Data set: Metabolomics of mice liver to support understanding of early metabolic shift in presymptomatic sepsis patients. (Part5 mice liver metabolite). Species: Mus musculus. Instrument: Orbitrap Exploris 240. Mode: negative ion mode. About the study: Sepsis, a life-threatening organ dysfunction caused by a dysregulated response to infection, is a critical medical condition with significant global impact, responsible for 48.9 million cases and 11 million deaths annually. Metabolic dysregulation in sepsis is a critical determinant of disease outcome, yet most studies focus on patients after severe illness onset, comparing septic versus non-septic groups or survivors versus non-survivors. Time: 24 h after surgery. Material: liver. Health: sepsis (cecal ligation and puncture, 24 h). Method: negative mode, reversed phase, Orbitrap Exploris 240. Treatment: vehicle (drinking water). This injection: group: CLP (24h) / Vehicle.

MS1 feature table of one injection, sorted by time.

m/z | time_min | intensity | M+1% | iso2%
699.424 | 5.99 | 7.0e4 | - | -
350.172 | 6.00 | 5.8e4 | - | -
250.884 | 6.00 | 5.1e4 | - | -
330.204 | 6.00 | 3.7e4 | - | -
407.157 | 6.01 | 1.3e5 | 18 | -
197.890 | 6.02 | 1.2e5 | - | -
130.087 | 6.02 | 9.2e4 | - | -
267.096 | 6.02 | 6.2e4 | - | -
345.039 | 6.02 | 5.6e4 | - | -
174.865 | 6.02 | 4.0e4 | - | -
300.193 | 6.03 | 1.8e5 | 18 | -
332.125 | 6.03 | 7.4e4 | - | -
414.186 | 6.03 | 4.8e4 | - | -
843.495 | 6.04 | 1.9e5 | 44 | -
227.140 | 6.04 | 1.9e5 | 10 | -
240.136 | 6.04 | 3.9e4 | - | -
321.985 | 6.05 | 8.2e4 | - | -
373.173 | 6.05 | 4.4e4 | - | -
357.961 | 6.05 | 4.1e4 | - | -
734.385 | 6.07 | 1.5e5 | - | -
248.887 | 6.07 | 1.3e5 | - | -
339.992 | 6.07 | 6.0e4 | - | -
536.200 | 6.07 | 4.9e4 | - | -
199.109 | 6.07 | 3.6e4 | - | -
350.021 | 6.08 | 7.1e4 | - | -
155.897 | 6.08 | 4.0e4 | - | -
171.012 | 6.09 | 7.7e4 | - | -
715.419 | 6.09 | 6.6e4 | 45 | -
866.485 | 6.09 | 3.7e4 | - | -
378.039 | 6.09 | 3.7e4 | - | -
238.875 | 6.10 | 7.9e4 | - | -
292.130 | 6.11 | 2.8e5 | - | -
330.204 | 6.11 | 8.7e4 | - | -
136.872 | 6.11 | 4.1e4 | - | -
357.251 | 6.12 | 7.1e4 | - | -
204.897 | 6.12 | 5.5e4 | - | -
221.093 | 6.13 | 2.7e5 | 11 | -
288.157 | 6.13 | 7.4e4 | - | -
385.993 | 6.13 | 7.0e4 | - | -
346.162 | 6.13 | 6.5e4 | - | -
406.050 | 6.14 | 1.7e5 | - | -
396.022 | 6.14 | 1.3e5 | - | -
315.117 | 6.14 | 9.6e4 | - | -
274.120 | 6.14 | 7.4e4 | - | -
358.198 | 6.14 | 4.5e4 | - | -
636.343 | 6.14 | 4.5e4 | - | -
156.103 | 6.14 | 3.8e4 | - | -
348.005 | 6.16 | 2.1e5 | - | -
349.013 | 6.16 | 1.9e5 | 15 | -
300.193 | 6.16 | 1.0e5 | - | -
260.104 | 6.16 | 9.7e4 | - | -
338.984 | 6.16 | 8.0e4 | - | -
417.000 | 6.16 | 6.9e4 | - | -
271.070 | 6.16 | 6.0e4 | - | -
350.172 | 6.16 | 4.3e4 | - | -
203.082 | 6.17 | 2.9e5 | - | -
374.078 | 6.17 | 2.9e5 | 16 | -
364.049 | 6.17 | 2.3e5 | - | -
385.257 | 6.17 | 1.1e5 | - | -
354.020 | 6.17 | 1.1e5 | - | -
366.046 | 6.17 | 6.7e4 | - | -
319.052 | 6.17 | 6.3e4 | - | -
355.028 | 6.17 | 6.1e4 | - | -
329.081 | 6.17 | 6.0e4 | - | -
356.017 | 6.17 | 5.8e4 | - | -
357.025 | 6.17 | 4.0e4 | - | -
366.214 | 6.18 | 7.0e4 | - | -
145.051 | 6.18 | 5.4e4 | - | -
552.782 | 6.18 | 4.6e4 | - | -
181.051 | 6.19 | 6.9e4 | - | -
142.051 | 6.19 | 4.4e4 | - | -
370.002 | 6.20 | 2.3e5 | - | -
364.036 | 6.20 | 1.4e5 | - | -
359.974 | 6.20 | 1.3e5 | 33 | 59
354.007 | 6.20 | 1.3e5 | - | -
117.056 | 6.20 | 1.1e5 | - | -
379.112 | 6.20 | 7.6e4 | - | -
371.999 | 6.20 | 7.2e4 | - | -
335.034 | 6.20 | 6.9e4 | - | -
356.004 | 6.20 | 4.6e4 | - | -
303.096 | 6.20 | 4.5e4 | - | -
325.005 | 6.20 | 4.3e4 | - | -
740.411 | 6.22 | 1.1e5 | 31 | -
454.267 | 6.22 | 7.6e4 | - | -
210.867 | 6.22 | 5.1e4 | - | -
172.868 | 6.23 | 2.1e5 | - | -
185.845 | 6.23 | 1.8e5 | - | -
243.890 | 6.23 | 8.7e4 | - | -
388.173 | 6.23 | 6.7e4 | - | -
210.950 | 6.23 | 5.5e4 | - | -
130.875 | 6.23 | 4.0e4 | - | -
183.848 | 6.24 | 2.7e5 | - | -
302.172 | 6.24 | 6.5e4 | - | -
400.134 | 6.24 | 6.2e4 | - | -
224.895 | 6.24 | 5.3e4 | - | -
235.858 | 6.24 | 3.7e4 | - | -
396.021 | 6.26 | 1.1e5 | - | -
791.958 | 6.26 | 8.4e4 | 95 | -
406.050 | 6.26 | 8.0e4 | - | -
322.141 | 6.26 | 7.8e4 | - | -
330.167 | 6.26 | 6.5e4 | - | -
385.992 | 6.26 | 4.4e4 | - | -
197.808 | 6.26 | 4.1e4 | - | -
706.390 | 6.27 | 1.2e5 | - | -
407.157 | 6.27 | 7.5e4 | - | -
444.196 | 6.27 | 5.6e4 | - | -
432.106 | 6.28 | 1.5e5 | - | -
480.189 | 6.28 | 7.6e4 | - | -
279.099 | 6.29 | 2.7e5 | - | -
261.088 | 6.29 | 2.2e5 | - | -
408.090 | 6.29 | 6.7e4 | - | -
187.842 | 6.29 | 3.7e4 | - | -
273.146 | 6.30 | 1.2e5 | - | -
311.943 | 6.30 | 1.1e5 | - | -
416.165 | 6.30 | 1.1e5 | - | -
301.914 | 6.30 | 7.6e4 | - | -
300.193 | 6.31 | 1.0e5 | - | -
369.178 | 6.31 | 5.6e4 | - | -
414.186 | 6.31 | 4.0e4 | - | -
356.018 | 6.32 | 2.6e5 | - | -
329.081 | 6.32 | 2.5e5 | - | -
319.052 | 6.32 | 1.9e5 | - | -
297.143 | 6.32 | 1.7e5 | - | -
355.028 | 6.32 | 1.6e5 | - | -
328.073 | 6.32 | 1.5e5 | - | -
343.148 | 6.32 | 1.5e5 | - | -
372.083 | 6.32 | 1.0e5 | - | -
397.068 | 6.32 | 9.6e4 | - | -
387.056 | 6.32 | 9.5e4 | - | -
362.054 | 6.32 | 9.4e4 | - | -
331.081 | 6.32 | 9.4e4 | - | -
345.124 | 6.32 | 7.9e4 | - | -
318.044 | 6.32 | 7.6e4 | - | -
365.130 | 6.32 | 7.1e4 | - | -
671.384 | 6.32 | 6.1e4 | - | -
370.084 | 6.32 | 5.8e4 | - | -
220.065 | 6.32 | 5.6e4 | - | -
158.082 | 6.32 | 5.4e4 | - | -
333.077 | 6.32 | 5.1e4 | - | -
358.015 | 6.32 | 5.1e4 | - | -
432.037 | 6.32 | 4.8e4 | - | -
407.194 | 6.33 | 1.8e5 | 21 | -
293.151 | 6.33 | 1.7e5 | - | -
357.025 | 6.33 | 1.1e5 | - | -
475.011 | 6.33 | 9.1e4 | - | -
442.066 | 6.33 | 8.8e4 | - | -
377.027 | 6.33 | 8.1e4 | - | -
357.251 | 6.33 | 7.0e4 | - | -
366.215 | 6.33 | 6.2e4 | - | -
390.167 | 6.34 | 4.7e4 | - | -
748.864 | 6.34 | 3.8e4 | 67 | -
676.324 | 6.36 | 2.3e5 | 65 | -
290.115 | 6.36 | 2.1e5 | - | -
289.934 | 6.36 | 5.3e4 | - | -
211.918 | 6.37 | 2.7e5 | - | -
167.928 | 6.37 | 1.4e5 | - | -
165.019 | 6.37 | 1.4e5 | - | -
462.182 | 6.37 | 1.3e5 | - | -
869.453 | 6.37 | 8.1e4 | - | -
234.924 | 6.37 | 5.9e4 | - | -
724.880 | 6.37 | 4.7e4 | - | -
259.130 | 6.38 | 9.3e4 | - | -
213.915 | 6.38 | 8.5e4 | - | -
408.063 | 6.38 | 7.0e4 | - | -
317.126 | 6.38 | 6.6e4 | - | -
582.326 | 6.38 | 6.4e4 | - | -
121.029 | 6.38 | 6.2e4 | - | -
398.034 | 6.38 | 6.2e4 | - | -
327.135 | 6.39 | 1.2e5 | - | -
331.141 | 6.39 | 7.2e4 | - | -
195.874 | 6.39 | 6.0e4 | - | -
630.288 | 6.39 | 4.8e4 | - | -
127.870 | 6.40 | 2.5e5 | - | -
193.877 | 6.40 | 1.6e5 | - | -
364.188 | 6.40 | 4.8e4 | - | -
178.880 | 6.40 | 4.4e4 | - | -
808.977 | 6.40 | 4.3e4 | - | -
372.214 | 6.41 | 4.8e4 | - | -
261.128 | 6.42 | 2.1e5 | - | -
277.123 | 6.42 | 1.5e5 | - | -
313.100 | 6.42 | 1.0e5 | - | -
274.120 | 6.42 | 8.1e4 | - | -
300.193 | 6.42 | 5.3e4 | - | -
318.798 | 6.42 | 4.3e4 | - | -
385.246 | 6.42 | 4.1e4 | - | -
149.887 | 6.43 | 1.4e5 | - | -
784.379 | 6.43 | 6.2e4 | 70 | -
537.242 | 6.43 | 6.0e4 | - | -
834.484 | 6.43 | 5.3e4 | - | -
134.061 | 6.44 | 1.1e5 | - | -
267.947 | 6.44 | 1.0e5 | - | -
303.924 | 6.44 | 9.2e4 | - | -
322.973 | 6.44 | 8.4e4 | - | -
246.038 | 6.44 | 6.8e4 | - | -
305.921 | 6.44 | 6.8e4 | - | -
358.950 | 6.44 | 5.7e4 | - | -
422.193 | 6.44 | 4.2e4 | - | -
146.082 | 6.46 | 2.9e5 | - | -
356.984 | 6.46 | 1.5e5 | - | -
438.073 | 6.46 | 8.3e4 | - | -
428.045 | 6.46 | 6.3e4 | - | -
407.144 | 6.46 | 6.1e4 | - | -
158.082 | 6.46 | 5.3e4 | - | -
368.979 | 6.46 | 5.0e4 | - | -
393.076 | 6.46 | 4.7e4 | - | -
367.013 | 6.47 | 2.7e5 | - | -
377.041 | 6.47 | 2.2e5 | - | -
213.964 | 6.47 | 1.2e5 | - | -
268.096 | 6.47 | 1.2e5 | - | -
331.036 | 6.47 | 1.2e5 | - | -
444.196 | 6.47 | 1.1e5 | - | -
332.125 | 6.47 | 8.1e4 | - | -
358.981 | 6.47 | 7.8e4 | - | -
321.007 | 6.47 | 7.7e4 | - | -
314.209 | 6.47 | 5.0e4 | - | -
504.210 | 6.48 | 9.4e4 | - | -
702.368 | 6.48 | 4.2e4 | - | -
388.094 | 6.49 | 1.9e5 | - | -
378.065 | 6.49 | 1.2e5 | - | -
163.929 | 6.49 | 9.1e4 | - | -
357.214 | 6.49 | 8.5e4 | - | -
368.036 | 6.49 | 4.8e4 | - | -
332.165 | 6.49 | 3.8e4 | - | -
269.975 | 6.49 | 3.6e4 | - | -
582.276 | 6.50 | 1.4e5 | - | -
736.837 | 6.50 | 5.9e4 | - | -
152.978 | 6.50 | 5.4e4 | - | -
375.170 | 6.50 | 5.3e4 | - | -
456.295 | 6.50 | 5.0e4 | - | -
396.022 | 6.51 | 2.2e5 | - | -
375.121 | 6.51 | 1.3e5 | - | -
271.166 | 6.51 | 7.8e4 | - | -
754.447 | 6.51 | 7.2e4 | - | -
531.279 | 6.51 | 6.0e4 | - | -
626.389 | 6.52 | 1.8e5 | - | -
388.005 | 6.52 | 1.6e5 | - | -
499.239 | 6.52 | 1.1e5 | 24 | -
307.130 | 6.52 | 9.6e4 | - | -
421.223 | 6.52 | 5.9e4 | - | -
257.049 | 6.52 | 5.4e4 | - | -
421.040 | 6.52 | 4.8e4 | - | -
362.057 | 6.52 | 4.4e4 | - | -
476.050 | 6.52 | 4.4e4 | - | -
527.288 | 6.53 | 1.8e5 | - | -
377.133 | 6.53 | 1.5e5 | - | -
331.128 | 6.53 | 1.4e5 | - | -
230.997 | 6.53 | 1.4e5 | - | -
363.065 | 6.53 | 1.3e5 | - | -
389.013 | 6.53 | 1.2e5 | - | -
353.036 | 6.53 | 1.1e5 | - | -
544.299 | 6.53 | 1.1e5 | - | -
390.002 | 6.53 | 8.5e4 | - | -
365.065 | 6.53 | 8.2e4 | - | -
399.115 | 6.53 | 7.9e4 | - | -
385.246 | 6.53 | 7.3e4 | - | -
391.009 | 6.53 | 7.1e4 | - | -
431.052 | 6.53 | 5.7e4 | - | -
866.412 | 6.53 | 3.9e4 | - | -
295.112 | 6.54 | 2.6e5 | - | -
188.093 | 6.54 | 1.5e5 | - | -
358.198 | 6.54 | 1.1e5 | - | -
341.968 | 6.54 | 9.9e4 | - | -
331.939 | 6.54 | 8.7e4 | - | -
321.911 | 6.54 | 7.7e4 | - | -
598.235 | 6.54 | 5.5e4 | - | -
323.908 | 6.54 | 4.8e4 | - | -
786.399 | 6.54 | 3.6e4 | - | -
419.197 | 6.56 | 8.9e4 | - | -
780.918 | 6.56 | 6.9e4 | 104 | -
343.198 | 6.57 | 1.4e5 | - | -
645.347 | 6.57 | 8.7e4 | - | -
600.287 | 6.57 | 7.6e4 | - | -
330.204 | 6.58 | 1.2e5 | - | -
779.388 | 6.58 | 1.2e5 | 74 | -
295.130 | 6.58 | 8.8e4 | - | -
710.335 | 6.58 | 6.4e4 | - | -
316.188 | 6.59 | 1.2e5 | - | -
514.300 | 6.59 | 9.8e4 | - | -
599.197 | 6.59 | 9.3e4 | - | -
634.333 | 6.60 | 2.6e5 | 66 | -
368.036 | 6.60 | 1.9e5 | - | -
343.096 | 6.60 | 1.7e5 | - | -
357.164 | 6.60 | 1.6e5 | - | -
586.268 | 6.60 | 1.5e5 | - | -
311.159 | 6.60 | 1.3e5 | - | -
370.033 | 6.60 | 1.3e5 | - | -
333.068 | 6.60 | 1.2e5 | - | -
931.453 | 6.60 | 9.3e4 | - | -
369.044 | 6.60 | 9.2e4 | - | -
345.096 | 6.60 | 7.8e4 | - | -
456.081 | 6.60 | 6.5e4 | - | -
342.088 | 6.60 | 6.4e4 | - | -
371.040 | 6.60 | 6.4e4 | - | -
401.071 | 6.60 | 6.2e4 | 40 | -
411.083 | 6.60 | 6.0e4 | - | -
379.146 | 6.60 | 5.4e4 | - | -
386.099 | 6.60 | 5.3e4 | - | -
392.050 | 6.60 | 4.9e4 | - | -
391.042 | 6.60 | 4.2e4 | - | -
384.099 | 6.60 | 3.8e4 | - | -
154.974 | 6.60 | 3.8e4 | - | -
300.193 | 6.61 | 2.1e5 | - | -
286.177 | 6.61 | 7.6e4 | - | -
414.186 | 6.61 | 7.5e4 | - | -
458.212 | 6.61 | 4.9e4 | - | -
334.177 | 6.61 | 4.3e4 | - | -
448.170 | 6.61 | 4.1e4 | - | -
366.146 | 6.62 | 2.0e5 | - | -
371.266 | 6.62 | 1.2e5 | - | -
644.305 | 6.62 | 6.1e4 | - | -
493.315 | 6.63 | 2.6e5 | - | -
399.273 | 6.63 | 1.2e5 | - | -
92.920 | 6.63 | 9.6e4 | - | -
333.113 | 6.63 | 6.6e4 | - | -
680.817 | 6.63 | 5.1e4 | - | -
223.902 | 6.63 | 4.1e4 | - | -
224.895 | 6.63 | 4.0e4 | - | -
489.124 | 6.64 | 1.0e5 | - | -
857.958 | 6.64 | 4.1e4 | - | -
133.907 | 6.64 | 3.7e4 | - | -
334.123 | 6.66 | 1.2e5 | - | -
326.209 | 6.66 | 9.8e4 | - | -
421.210 | 6.66 | 6.8e4 | - | -
865.019 | 6.66 | 5.4e4 | - | -
151.884 | 6.66 | 5.3e4 | - | -
279.084 | 6.66 | 4.1e4 | - | -
127.870 | 6.67 | 1.7e5 | - | -
316.188 | 6.67 | 1.7e5 | - | -
314.209 | 6.67 | 9.5e4 | - | -
428.201 | 6.67 | 9.4e4 | - | -
350.185 | 6.67 | 7.8e4 | - | -
371.230 | 6.67 | 7.8e4 | - | -
159.066 | 6.67 | 7.7e4 | - | -
360.214 | 6.67 | 7.6e4 | - | -
897.452 | 6.67 | 7.1e4 | 86 | -
430.181 | 6.67 | 6.8e4 | - | -
328.224 | 6.67 | 5.5e4 | - | -
485.223 | 6.67 | 4.8e4 | - | -
270.971 | 6.67 | 4.6e4 | - | -
241.119 | 6.67 | 4.4e4 | - | -
344.183 | 6.68 | 8.9e4 | - | -
575.266 | 6.68 | 6.0e4 | - | -
429.235 | 6.68 | 4.3e4 | - | -
586.268 | 6.69 | 2.7e5 | - | -
368.036 | 6.69 | 2.5e5 | - | -
343.096 | 6.69 | 1.9e5 | - | -
311.159 | 6.69 | 1.6e5 | - | -
885.488 | 6.69 | 1.4e5 | 47 | -
370.033 | 6.69 | 1.2e5 | - | -
401.071 | 6.69 | 9.9e4 | - | -
342.088 | 6.69 | 9.7e4 | - | -
456.081 | 6.69 | 7.9e4 | - | -
345.096 | 6.69 | 6.9e4 | - | -
371.040 | 6.69 | 6.0e4 | - | -
548.270 | 6.69 | 4.7e4 | - | -
376.070 | 6.69 | 3.9e4 | - | -
261.124 | 6.70 | 2.8e5 | 15 | -
358.198 | 6.70 | 2.1e5 | - | -
487.109 | 6.70 | 9.2e4 | - | -
619.307 | 6.70 | 9.2e4 | - | -
759.405 | 6.70 | 8.4e4 | - | -
409.091 | 6.70 | 5.7e4 | - | -
364.188 | 6.70 | 5.6e4 | - | -
436.111 | 6.70 | 5.3e4 | - | -
699.863 | 6.70 | 4.6e4 | 105 | -
138.907 | 6.71 | 1.3e5 | - | -
472.174 | 6.71 | 1.2e5 | - | -
366.180 | 6.71 | 8.9e4 | - | -
440.035 | 6.71 | 8.7e4 | - | -
658.347 | 6.71 | 7.6e4 | - | -
393.199 | 6.71 | 6.8e4 | 42 | -
429.121 | 6.71 | 5.2e4 | - | -
430.006 | 6.71 | 5.0e4 | - | -
389.186 | 6.71 | 4.0e4 | - | -
392.183 | 6.73 | 6.9e4 | - | -
406.235 | 6.73 | 4.9e4 | - | -
316.167 | 6.74 | 1.6e5 | - | -
350.172 | 6.74 | 8.2e4 | - | -
371.230 | 6.74 | 7.1e4 | - | -
753.882 | 6.74 | 5.1e4 | 93 | -
415.220 | 6.74 | 4.9e4 | - | -
405.251 | 6.74 | 4.5e4 | - | -
718.363 | 6.76 | 2.9e5 | 85 | -
121.029 | 6.76 | 1.1e5 | - | -
207.012 | 6.76 | 1.0e5 | - | -
452.238 | 6.76 | 9.3e4 | - | -
374.222 | 6.76 | 8.0e4 | - | -
565.177 | 6.76 | 7.4e4 | - | -
401.241 | 6.76 | 7.3e4 | - | -
487.160 | 6.76 | 7.0e4 | - | -
492.197 | 6.76 | 6.5e4 | - | -
641.313 | 6.76 | 5.5e4 | - | -
384.251 | 6.76 | 5.1e4 | - | -
334.177 | 6.76 | 4.6e4 | - | -
300.135 | 6.76 | 3.7e4 | - | -
357.128 | 6.77 | 2.6e5 | - | -
521.299 | 6.77 | 1.5e5 | - | -
879.446 | 6.77 | 1.1e5 | 89 | -
377.081 | 6.77 | 1.0e5 | - | -
403.028 | 6.77 | 5.9e4 | - | -
